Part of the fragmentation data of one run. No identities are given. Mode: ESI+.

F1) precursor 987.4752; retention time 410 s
531.203	100
533.201	30
532.207	25
534.202	7

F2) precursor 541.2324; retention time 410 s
541.233	100
495.227	39
285.101	14
496.237	10
303.114	7
413.154	5
385.186	5
267.090	4
480.264	4
386.191	4
367.177	3
497.227	3
414.160	2
477.224	2

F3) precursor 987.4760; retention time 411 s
531.203	100
533.198	31
532.206	22
534.201	8
535.203	3
479.262	2

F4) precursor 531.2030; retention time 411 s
531.203	100
495.228	98
451.332	51
496.228	23
413.149	22
285.102	21
324.230	14
497.230	11
451.212	11
268.171	11
370.247	10
303.114	10
452.332	8
267.091	7

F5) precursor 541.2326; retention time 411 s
541.229	100
495.226	40
479.260	20
285.104	19
496.232	14
413.150	13
480.269	13
303.110	11
385.191	10
267.090	6
304.110	5
258.142	4
239.119	3
539.425	3

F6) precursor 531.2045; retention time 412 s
495.232	100
451.333	99
531.202	93
496.228	49
413.149	41
324.230	33
285.099	27
352.231	21
303.109	18
453.356	16
497.224	14
267.089	13
371.208	11
351.249	10

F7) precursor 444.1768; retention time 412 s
317.079	100
318.080	32
345.073	20
291.098	15
235.005	15
207.990	14
291.272	9
307.134	9
319.074	8
205.102	7
229.072	6
258.048	6
236.122	6
331.027	6

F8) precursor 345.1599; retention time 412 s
343.227	100
177.091	14
289.103	13
219.102	10
243.088	10
290.104	9
328.202	9
345.163	9
271.090	8
216.079	8
218.097	7
261.101	6
246.091	5
291.218	5

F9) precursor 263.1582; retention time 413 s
207.095	100
263.156	68
208.098	15
209.093	9
216.126	6
261.104	6
205.081	5

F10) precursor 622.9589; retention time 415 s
322.974	100
321.178	21
323.977	18
324.964	17
321.242	11
323.211	9
323.193	8
245.221	7
351.237	7
319.093	6
460.162	6
621.435	6
259.176	6
424.121	6

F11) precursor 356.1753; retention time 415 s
356.178	100
286.098	49
258.101	32
175.015	19
328.182	11
184.111	11
196.112	11
337.205	9
275.178	8
285.235	8
299.202	8
284.119	8
287.098	8
271.045	7

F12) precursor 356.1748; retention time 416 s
356.175	100
337.200	44
258.106	29
286.093	27
319.193	23
175.014	16
328.190	15
335.212	15
189.137	14
285.087	14
232.079	13
331.223	13
269.114	12
232.198	11

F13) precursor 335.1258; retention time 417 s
223.112	100
225.102	19
224.111	11
234.152	7
250.189	7
208.090	7
254.127	7
261.157	6
165.061	6
318.243	6
187.151	5
233.143	5
194.004	5
317.289	5

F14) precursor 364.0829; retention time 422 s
364.084	100
347.064	48
362.081	35
286.033	29
260.016	28
183.080	22
235.064	21
247.072	17
349.060	17
348.064	16
328.100	16
223.103	14
209.142	11
343.121	11

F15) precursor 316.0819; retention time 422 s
260.019	100
316.079	79
226.251	17
261.015	15
227.044	8
314.297	7
172.175	7
195.115	6
254.247	6
214.138	6
299.171	6
300.203	5
240.040	5
279.230	4

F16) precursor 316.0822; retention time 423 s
260.017	100
316.084	73
226.254	37
166.985	21
188.985	14
270.056	13
233.107	12
270.137	11
290.998	10
262.014	10
217.933	10
237.105	10
261.020	10
190.096	9

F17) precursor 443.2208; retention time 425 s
247.205	100
210.060	46
228.076	29
382.207	22
184.042	21
383.198	17
231.176	15
179.166	13
223.062	12
237.083	12
347.164	11
231.137	11
191.137	11
251.071	10

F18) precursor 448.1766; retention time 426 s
404.189	100
405.193	15
247.207	13
406.187	12
232.040	11
333.182	7
310.265	7
253.146	6
163.042	6
446.265	6
377.221	6
267.165	6
340.204	6
445.172	6

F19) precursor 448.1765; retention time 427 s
404.186	100
405.190	24
232.038	20
406.183	10
448.176	8
247.209	8
446.346	7
329.039	6
268.009	5
258.073	5
247.144	5
377.146	5
212.055	5
357.155	5

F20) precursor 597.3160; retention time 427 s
595.382	100
361.124	59
269.092	53
595.333	53
211.134	50
193.127	45
377.127	35
405.225	33
351.164	30
352.174	29
229.142	28
277.061	26
353.139	24
255.232	23

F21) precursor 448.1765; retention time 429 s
404.188	100
448.180	27
405.191	20
232.044	11
420.152	5
229.068	5
422.198	4
406.180	4
202.143	4
239.142	3
277.114	3
246.011	3
438.158	3
210.056	3

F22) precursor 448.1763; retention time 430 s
448.176	100
404.186	53
405.190	12
406.179	3
232.040	3
210.058	2
404.127	2
437.060	2
220.141	2
246.008	1
264.021	1
247.111	1
303.082	1
224.085	1

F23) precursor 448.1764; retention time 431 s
448.175	100
404.185	64
405.188	14
406.188	4
232.038	2
439.164	2
332.195	1
237.013	1

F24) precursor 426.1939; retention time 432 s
210.059	100
272.059	48
198.060	39
228.071	38
382.204	29
184.044	21
273.056	15
211.058	13
366.149	12
195.981	12
424.391	12
375.188	12
217.140	11
262.028	11

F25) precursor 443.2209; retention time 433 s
210.058	100
382.206	97
272.059	93
228.070	55
383.207	34
184.041	30
229.072	18
254.173	16
211.064	16
441.258	12
198.063	11
384.202	11
186.041	7
274.061	7

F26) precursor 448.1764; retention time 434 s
448.176	100
404.186	70
405.189	16
191.143	7
300.052	6
232.038	4
406.189	4
227.106	4
225.094	3
260.020	3
192.146	2
209.100	2

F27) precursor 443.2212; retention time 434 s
272.058	100
382.204	34
210.058	20
228.068	19
254.176	17
273.062	16
383.211	11
274.063	7
198.060	6
184.045	5
441.256	4
211.067	4
385.197	3
222.010	3

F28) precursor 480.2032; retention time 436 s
404.184	100
405.183	43
382.210	24
210.066	16
480.207	15
228.065	13
469.079	12
477.383	11
334.669	11
232.039	11
301.090	9
396.197	9
221.111	9
273.819	9

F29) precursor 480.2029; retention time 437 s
404.186	100
405.202	73
398.202	39
382.206	38
210.064	38
480.199	37
402.199	33
469.084	31
179.065	28
410.107	27
290.933	26
228.078	24
307.227	24
229.067	23

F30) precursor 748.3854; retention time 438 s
448.176	100
449.180	19
404.188	13
575.503	10
450.177	9
576.507	5
405.187	4
577.521	3

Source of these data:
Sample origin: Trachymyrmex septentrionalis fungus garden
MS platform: maXis
This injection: extract: dichloromethane/methanol; method: C18 reversed phase, ESI, maXis Q-TOF; material: fungus garden
Study: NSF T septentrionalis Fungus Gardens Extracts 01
